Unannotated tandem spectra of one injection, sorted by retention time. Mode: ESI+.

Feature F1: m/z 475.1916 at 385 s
263.1091 6
287.1699 8
313.1846 18
329.1969 7
331.1910 100
332.1975 17
372.2251 7
411.1491 33
412.1507 8
429.1590 16
434.1649 27
435.1678 6
452.1764 8
473.3412 8

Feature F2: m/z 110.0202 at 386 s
98.5124 100
98.5376 4
100.1373 4
100.9535 7
107.5192 15

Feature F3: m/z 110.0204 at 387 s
87.0027 40
99.0136 100
99.9517 76
100.9518 63

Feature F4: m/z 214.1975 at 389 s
114.0893 33
128.1091 42
129.1058 7
142.1199 25
156.1337 17
183.1539 30
187.1039 20
210.1860 25
214.1988 100

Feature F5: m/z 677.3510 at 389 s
89.0618 4
117.0912 3
221.1407 4
231.1089 3
265.1631 3
283.1815 3
283.2592 3
327.2809 3
391.1837 3
557.4023 14
558.4072 3
597.4498 12
605.4153 3
677.3523 100

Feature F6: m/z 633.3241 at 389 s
113.1292 29
177.1163 43
224.1572 25
263.0206 20
275.1636 20
327.2110 20
371.2257 25
377.1787 20
514.3998 20
553.4274 47
554.4428 20
555.4319 22
631.3300 20
633.3192 100

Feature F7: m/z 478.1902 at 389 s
285.1464 5
331.1945 12
332.1960 4
357.2059 12
358.2082 5
373.2278 5
375.2191 100
376.2195 25
377.2205 6
416.2229 5
437.1651 40
438.1649 8
455.1780 68
456.1818 19

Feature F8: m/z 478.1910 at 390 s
331.1927 11
355.1902 5
357.2100 16
373.2221 7
375.2188 100
376.2229 26
377.2236 3
416.2179 4
437.1652 23
438.1664 6
439.1627 4
455.1753 66
456.1764 13
457.1789 8

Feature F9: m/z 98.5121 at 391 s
87.0056 53
96.5083 27
98.5127 100

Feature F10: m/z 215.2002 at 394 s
97.0612 6
101.0581 8
117.0937 12
125.0912 7
131.1049 12
142.1243 9
163.1474 6
167.0341 6
172.0011 10
181.1160 10
187.1303 8
195.1704 11
196.1810 6
215.1978 100

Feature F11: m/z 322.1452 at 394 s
97.1010 5
147.1153 6
151.0179 5
159.1169 5
163.1094 5
193.0688 22
197.0243 10
215.0290 5
216.0347 6
259.2050 6
281.1244 10
298.9794 6
299.1324 100
300.1305 25

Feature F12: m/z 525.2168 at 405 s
160.9888 3
205.0167 7
249.0397 6
331.1939 5
375.2214 7
401.2336 12
402.2382 4
443.2715 6
444.2723 3
445.2602 100
446.2644 31
447.2603 4
523.2166 2
525.2177 45

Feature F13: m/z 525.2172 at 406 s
205.0157 6
248.0351 3
249.0404 7
286.1491 2
331.1926 3
375.2188 5
401.2356 16
402.2314 5
443.2598 6
445.2596 100
446.2601 30
447.2628 7
523.2183 5
525.2165 59

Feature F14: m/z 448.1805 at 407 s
179.0470 7
301.1812 10
343.1886 9
345.2061 100
346.2097 25
363.2145 19
369.2837 9
386.2386 26
407.1612 19
425.1616 30
426.1654 7
443.1774 26
445.2866 8
446.2294 11

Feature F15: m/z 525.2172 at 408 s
160.9877 5
179.0040 3
205.0149 10
249.0426 4
311.2559 3
375.2137 9
401.2325 11
402.2308 4
403.2429 4
443.2652 8
445.2605 100
446.2601 34
447.2665 8
525.2198 62

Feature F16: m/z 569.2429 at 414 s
117.0896 29
133.0852 100
175.1004 28
311.2990 37
349.3141 32
371.2195 84
445.2444 33
487.2888 46
489.2805 94
490.2809 31
553.4081 33
567.3727 29
567.4481 49
569.2372 97

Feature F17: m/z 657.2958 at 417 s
89.0623 12
133.0860 29
177.1117 28
221.1396 9
255.2318 48
271.2617 10
489.2894 19
533.3149 17
577.3366 80
578.3436 12
597.4553 17
641.4838 40
642.4851 22
657.2918 100

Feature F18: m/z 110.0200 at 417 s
81.9352 44
99.0137 100
99.9452 43
100.9492 55

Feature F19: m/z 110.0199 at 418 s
77.9954 28
87.0055 100
90.9526 21
91.9882 19
96.0105 22
99.0137 48
99.9509 36
100.9471 11

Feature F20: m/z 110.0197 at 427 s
77.0026 14
77.9986 9
87.0043 100
89.9387 10
96.0106 58
97.0115 20
99.0117 53

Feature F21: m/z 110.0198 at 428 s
85.9133 9
86.0077 18
87.0034 86
90.0075 12
96.0105 39
98.0105 9
99.0125 100
100.9480 29
105.1100 2

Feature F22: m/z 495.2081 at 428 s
89.0594 4
160.9846 3
177.1122 2
178.9980 8
205.0140 11
333.1873 3
345.2032 3
371.2236 5
389.2359 15
413.2542 4
415.2488 100
416.2540 27
417.2523 7
495.2056 51

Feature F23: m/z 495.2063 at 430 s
179.0005 4
205.0158 6
247.1154 3
301.1816 4
345.2051 5
371.2264 4
389.2313 11
413.2558 5
415.2493 100
416.2531 26
417.2608 4
456.2792 3
493.3362 3
495.2048 41

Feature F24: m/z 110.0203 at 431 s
87.0013 68
90.9485 59
96.0084 94
99.0099 74
99.9449 100

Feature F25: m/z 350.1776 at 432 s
175.0209 5
215.0333 13
217.0338 5
219.0908 4
233.0466 4
307.1376 9
308.1386 3
325.1619 5
327.1603 100
328.1559 16
333.2310 3
333.2812 4
348.1772 4
350.1756 7

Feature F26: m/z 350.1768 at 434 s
151.0192 4
165.0329 4
179.0696 4
193.0673 3
215.0344 5
307.1348 11
309.1517 3
313.2710 7
325.1663 8
327.1623 100
328.1628 19
329.1713 3
331.2779 4
350.1766 7

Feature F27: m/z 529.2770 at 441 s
99.0781 1
133.0851 2
177.1125 1
239.1480 6
241.1574 1
299.2887 1
360.2035 1
409.3299 1
449.3187 3
449.3821 30
450.3867 8
451.3950 1
526.4302 1
529.2776 100

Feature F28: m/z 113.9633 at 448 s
90.9476 17
113.9646 100

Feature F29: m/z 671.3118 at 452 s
205.0169 4
249.0433 11
275.0585 4
459.2784 8
503.3001 11
504.3016 5
547.3299 14
548.3290 6
589.3599 6
591.3560 100
592.3599 32
593.3567 11
669.3218 5
671.3120 89

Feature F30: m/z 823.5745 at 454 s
127.0506 3
135.0955 2
220.1081 2
242.2793 2
257.0422 3
681.4034 2
740.4560 2
745.3587 4
750.9019 2
797.5410 2
820.5571 2
821.3300 2
821.5726 3
823.5731 100

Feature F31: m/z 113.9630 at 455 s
108.9514 7
113.9624 100

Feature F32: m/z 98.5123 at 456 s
87.0073 17
98.5128 100

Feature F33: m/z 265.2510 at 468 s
97.0980 17
105.0344 21
109.1003 40
121.0985 20
149.1290 18
151.1425 23
165.0353 30
179.1828 28
193.1998 15
195.1092 27
213.9846 11
225.0519 13
247.2408 100
248.2486 21

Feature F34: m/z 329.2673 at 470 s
87.0470 14
95.0892 15
173.1375 18
179.1461 16
192.1920 16
198.9552 16
199.1656 100
215.1870 12
219.2149 15
220.1357 23
247.2482 13
271.2646 14
299.2507 21
300.2628 13

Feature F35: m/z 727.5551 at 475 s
133.0891 21
153.1695 19
177.1142 38
283.1696 16
313.3141 17
365.1294 16
408.3693 16
661.5215 24
671.4850 18
693.4324 20
724.4939 17
725.4557 19
725.4939 16
727.5585 100

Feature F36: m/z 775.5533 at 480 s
203.1764 1
245.0096 1
309.1648 1
407.3364 1
679.2861 1
693.9797 2
736.0308 1
771.5924 1
772.5779 1
772.6251 1
773.4891 1
775.5502 100

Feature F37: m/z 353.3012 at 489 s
90.0895 3
99.0631 2
131.0904 3
145.1041 2
233.1138 3
279.1150 2
313.2782 2
314.2875 1
319.2629 2
324.3216 3
331.3016 12
332.3056 2
351.2063 2
353.2992 100

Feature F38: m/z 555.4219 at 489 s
87.0799 27
101.0627 30
155.1643 26
175.1429 21
243.1274 26
252.1955 23
281.1013 22
298.0580 26
384.9678 23
395.2204 23
457.3096 23
471.3787 29
553.3774 32
555.4264 100

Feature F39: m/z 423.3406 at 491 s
107.0840 7
161.1220 6
184.0219 6
203.1741 6
209.1866 6
238.1207 7
291.2203 9
324.2728 6
333.1466 6
357.2068 6
379.2147 6
407.3673 6
421.3455 8
423.3364 100

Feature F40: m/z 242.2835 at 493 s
162.1033 87
195.1471 100
215.2002 65

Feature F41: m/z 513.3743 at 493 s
113.1322 2
119.0828 1
173.0048 2
175.1050 1
211.0890 1
232.1955 1
258.2509 1
281.1633 1
328.2939 2
369.2324 1
493.3949 2
494.4389 2
511.3993 12
513.3723 100

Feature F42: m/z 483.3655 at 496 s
83.0808 2
107.0871 2
117.0929 2
158.0878 2
175.1100 2
182.0759 2
203.0199 1
218.0192 2
243.0357 2
243.0613 2
383.2776 1
405.3534 2
481.3666 14
483.3611 100

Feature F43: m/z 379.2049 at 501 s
157.0943 14
173.1311 13
174.0102 30
176.9674 13
177.1192 12
200.0574 9
202.0539 14
229.0554 21
291.2169 9
322.3177 9
345.3609 9
375.2175 14
377.2175 10
379.2093 100

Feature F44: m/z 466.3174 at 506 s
95.0891 73
109.1010 59
111.1191 57
151.0292 61
195.1210 100
211.1363 59
333.2180 53
342.3167 54
355.3352 61
375.1707 61
409.3832 75
421.3540 90
440.3644 52
466.3174 91

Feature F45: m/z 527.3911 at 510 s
161.1044 15
211.1368 15
213.1519 14
215.1867 18
224.2474 14
237.2320 15
239.1590 16
323.2513 18
427.2965 17
428.3043 17
443.3072 14
508.4931 13
525.3733 35
527.3943 100

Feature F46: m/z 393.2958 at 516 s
87.0450 69
124.0837 74
149.0130 89
249.1026 59
255.2090 77
292.0910 66
295.1950 71
327.1529 64
349.2645 63
352.0957 100
376.2068 74
376.3447 66
391.3064 87
391.3381 60

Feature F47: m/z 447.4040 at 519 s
95.0842 21
113.1305 38
117.0887 42
119.1099 18
127.1435 33
193.1421 17
196.1247 16
197.2260 25
199.2317 15
255.2657 15
313.3138 36
399.2248 16
445.2369 22
447.3983 100

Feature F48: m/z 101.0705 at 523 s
100.0775 13
100.9449 23
101.0697 100
101.1159 12

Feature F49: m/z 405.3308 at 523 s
121.1000 25
217.1965 21
229.9904 24
247.1733 26
258.0552 17
283.2353 15
293.0699 14
327.2212 28
345.0569 16
350.2558 17
397.1524 26
403.2964 27
403.3513 19
405.3324 100

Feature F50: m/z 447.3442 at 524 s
109.0996 10
137.1277 8
151.0996 6
162.9063 7
205.1948 8
304.9988 8
309.1242 7
312.2909 6
426.3933 8
431.2601 7
445.1118 6
445.2396 10
445.3617 7
447.3452 100

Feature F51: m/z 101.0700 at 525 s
100.0539 12
100.0755 38
100.9491 21
101.0704 100
101.1065 15

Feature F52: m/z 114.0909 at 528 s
86.0605 18
114.0914 100

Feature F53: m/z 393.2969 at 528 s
107.0871 10
109.0623 12
109.0995 9
113.1298 13
123.0387 14
127.0722 13
149.0262 14
185.1281 12
279.1570 10
302.2455 15
333.2974 9
391.3256 10
391.3774 9
393.2967 100

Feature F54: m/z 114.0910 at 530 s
113.0705 15
114.0909 100
114.4999 4

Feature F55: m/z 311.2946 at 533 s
95.0805 7
97.0636 14
149.1309 26
237.1070 18
247.2391 55
254.1796 47
265.2499 53
270.2784 100
275.1963 35
275.3324 14
309.1718 31
309.2332 21

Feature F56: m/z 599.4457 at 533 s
115.1095 15
117.0913 17
173.1523 42
175.1350 21
214.1541 12
231.1959 12
233.1742 14
387.2802 10
457.3509 37
458.3614 9
499.3622 74
500.3683 21
501.3734 9
599.4453 100

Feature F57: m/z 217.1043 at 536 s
174.0955 14
199.1293 12
217.1036 100

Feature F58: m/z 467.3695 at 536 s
101.0197 21
121.0963 15
155.0635 27
263.0893 12
314.1788 14
352.2318 11
352.3313 10
360.3615 14
374.0975 13
391.3539 17
426.9916 10
457.1397 15
465.3101 13
467.3625 100

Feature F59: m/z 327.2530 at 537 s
87.0416 16
165.0594 36
171.1099 60
183.0546 50
197.0797 60
267.0263 51
267.1682 37
267.2295 40
284.2944 44
285.2930 45
325.2775 66
327.2542 100

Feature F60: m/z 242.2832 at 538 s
179.1217 8
185.1540 5
242.2812 100

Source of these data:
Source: Homo sapiens
Instrument: maXis
Preparation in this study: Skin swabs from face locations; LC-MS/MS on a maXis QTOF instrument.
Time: day 14, 88 hours after use
Material: facial skin swab
Treatment: Colgate facial cleanser
Study: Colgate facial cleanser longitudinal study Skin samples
